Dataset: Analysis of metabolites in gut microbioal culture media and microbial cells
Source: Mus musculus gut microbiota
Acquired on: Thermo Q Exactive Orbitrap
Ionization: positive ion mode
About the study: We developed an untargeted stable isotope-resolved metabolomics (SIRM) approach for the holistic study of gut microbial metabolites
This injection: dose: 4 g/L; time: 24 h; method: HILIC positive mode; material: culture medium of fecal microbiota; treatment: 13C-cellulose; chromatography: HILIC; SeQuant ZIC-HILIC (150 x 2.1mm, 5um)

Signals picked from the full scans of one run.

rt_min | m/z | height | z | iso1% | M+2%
8.24 | 341.156 | 9.8e5 | - | - | -
8.24 | 142.050 | 9.3e5 | - | - | -
8.24 | 105.000 | 8.6e5 | - | - | -
8.24 | 203.139 | 8.1e5 | - | - | -
8.24 | 361.123 | 7.4e5 | - | - | -
8.24 | 376.117 | 6.9e5 | - | - | -
8.24 | 236.059 | 6.3e5 | - | - | -
8.24 | 263.496 | 5.7e5 | - | - | -
8.24 | 207.086 | 5.5e5 | - | - | -
8.24 | 147.026 | 4.8e5 | - | - | -
8.26 | 268.063 | 5.0e6 | 1 | 13 | -
8.26 | 217.064 | 4.4e6 | 1 | 10 | -
8.26 | 218.102 | 2.4e6 | - | - | -
8.26 | 245.059 | 1.3e6 | - | - | -
8.26 | 417.197 | 1.2e6 | - | - | -
8.26 | 271.139 | 9.3e5 | - | - | -
8.26 | 75.013 | 9.1e5 | - | - | -
8.26 | 278.123 | 6.8e5 | - | - | -
8.26 | 366.132 | 5.3e5 | - | - | -
8.26 | 472.203 | 5.1e5 | - | - | -
8.28 | 203.102 | 3.1e6 | - | - | -
8.28 | 167.154 | 2.8e6 | - | - | -
8.28 | 251.142 | 1.4e6 | - | - | -
8.28 | 284.008 | 1.3e6 | - | - | -
8.28 | 127.050 | 1.0e6 | - | - | -
8.28 | 280.030 | 6.9e5 | - | - | -
8.28 | 444.244 | 6.7e5 | - | - | -
8.28 | 401.166 | 6.7e5 | - | - | -
8.28 | 284.963 | 6.1e5 | - | - | -
8.28 | 288.119 | 6.1e5 | - | - | -
8.28 | 134.027 | 6.0e5 | - | - | -
8.28 | 164.056 | 5.9e5 | - | - | -
8.28 | 172.097 | 5.5e5 | - | - | -
8.28 | 255.134 | 4.9e5 | - | - | -
8.28 | 89.035 | 4.8e5 | - | - | -
8.28 | 202.107 | 4.6e5 | - | - | -
8.31 | 304.150 | 3.3e6 | - | - | -
8.31 | 350.101 | 1.8e6 | - | - | -
8.31 | 191.154 | 1.5e6 | - | - | -
8.31 | 285.002 | 1.2e6 | - | - | -
